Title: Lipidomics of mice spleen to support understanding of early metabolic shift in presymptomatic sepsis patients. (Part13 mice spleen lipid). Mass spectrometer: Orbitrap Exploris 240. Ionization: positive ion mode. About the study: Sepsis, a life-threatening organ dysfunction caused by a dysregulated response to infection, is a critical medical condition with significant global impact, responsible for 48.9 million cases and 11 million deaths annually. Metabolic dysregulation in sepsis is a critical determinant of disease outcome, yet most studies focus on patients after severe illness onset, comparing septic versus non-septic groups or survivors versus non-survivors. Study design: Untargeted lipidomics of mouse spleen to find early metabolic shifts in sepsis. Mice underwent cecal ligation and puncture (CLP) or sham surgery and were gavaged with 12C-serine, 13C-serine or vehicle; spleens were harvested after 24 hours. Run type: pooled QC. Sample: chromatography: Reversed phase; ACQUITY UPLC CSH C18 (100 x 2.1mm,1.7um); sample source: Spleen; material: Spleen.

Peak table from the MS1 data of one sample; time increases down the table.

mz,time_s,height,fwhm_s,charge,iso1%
620.392,86,2.2e5,6,-,-
558.319,87,8.4e5,4,-,-
439.303,87,5.4e5,4,-,-
575.872,87,2.3e5,5,-,-
389.397,87,1.8e5,70,-,-
399.311,88,8.6e5,4,1,20
357.300,88,5.8e5,3,-,-
636.424,88,4.9e5,7,1,45
462.379,88,4.3e5,3,-,-
339.289,88,3.3e5,3,-,-
417.321,88,2.5e5,3,-,-
265.253,88,2.1e5,3,-,-
242.284,88,1.8e5,3,-,-
407.337,88,7.2e5,3,1,22
438.379,88,5.7e5,12,-,-
490.410,88,2.8e5,3,-,-
480.426,88,2.5e5,4,-,-
487.352,89,1.0e6,4,1,25
526.314,89,2.6e5,5,-,-
394.353,89,2.2e5,14,-,-
480.309,90,1.3e6,4,1,27
452.374,90,1.5e6,4,1,29
287.158,90,2.4e5,5,1,19
380.337,91,1.6e6,4,1,20
464.358,91,9.2e5,3,1,27
436.400,91,5.3e5,4,1,25
368.352,91,5.0e5,4,1,24
480.344,91,5.0e5,5,1,27
324.290,91,4.2e5,3,1,20
387.205,91,4.0e5,4,1,18
686.574,91,3.7e5,3,1,48
408.368,91,3.2e5,4,1,26
377.326,91,2.7e5,13,-,-
286.310,91,2.5e5,5,1,21
431.068,91,2.5e5,4,-,-
520.421,91,2.3e5,3,1,36
352.321,91,2.1e5,5,-,-
314.305,91,1.8e5,4,-,-
548.371,92,1.1e6,5,1,27
523.097,92,6.0e5,4,1,48
540.124,92,4.6e5,4,1,51
319.264,92,3.8e5,4,1,25
344.352,92,2.2e5,5,1,27
412.379,94,9.4e5,4,1,31
336.311,94,5.6e5,4,1,20
392.374,94,4.0e5,4,1,29
414.358,94,3.5e5,6,1,23
364.342,94,2.1e5,4,-,-
355.070,94,7.1e5,4,1,32
333.300,94,3.4e5,9,1,24
680.348,94,2.6e5,4,1,50
533.335,94,1.7e5,7,2,40
696.380,95,8.9e5,4,1,40
659.288,95,2.7e5,4,1,38
482.361,96,7.0e5,5,1,29
510.356,96,5.8e5,4,1,29
275.258,96,2.3e5,4,-,-
438.298,97,1.6e6,4,1,24
311.258,97,1.8e5,7,-,-
508.376,100,9.6e5,5,1,30
532.421,100,7.7e5,4,1,32
441.321,100,6.0e5,5,1,27
504.390,100,5.4e5,5,1,29
381.300,100,4.8e5,4,1,22
481.314,100,4.4e5,5,1,30
476.358,100,4.0e5,4,1,34
219.174,100,2.6e5,9,-,-
518.405,100,2.4e5,5,1,30
459.332,100,2.0e5,4,1,32
464.314,102,6.8e5,5,1,25
354.337,102,1.9e5,4,-,-
488.410,103,2.4e5,3,1,34
505.087,103,2.0e5,5,1,45
600.403,103,2.0e5,4,1,36
523.097,103,1.9e5,6,1,53
540.124,103,1.7e5,5,1,48
345.279,104,7.1e5,5,1,21
650.439,104,3.9e5,10,1,38
385.271,104,1.9e5,5,1,28
462.313,105,7.9e5,4,1,29
434.282,105,3.0e5,4,1,25
389.224,105,2.9e5,4,1,25
464.410,109,4.6e5,4,1,27
369.200,109,1.2e6,4,1,26
312.363,109,3.6e5,4,1,23
716.552,109,2.9e5,5,1,39
300.290,111,5.7e5,4,1,21
672.526,112,3.8e5,4,1,39
523.097,113,6.6e5,4,1,46
470.215,115,1.1e6,4,1,29
628.500,115,4.7e5,4,1,42
430.275,115,2.2e5,4,-,-
369.384,115,1.6e6,4,1,23
427.303,115,6.1e5,3,1,27
387.311,115,5.1e5,4,1,22
546.353,115,4.2e5,5,1,27
450.379,115,2.5e5,3,1,19
608.324,115,2.0e5,5,1,29
530.384,116,2.0e5,4,1,32
454.389,117,1.8e6,5,1,28
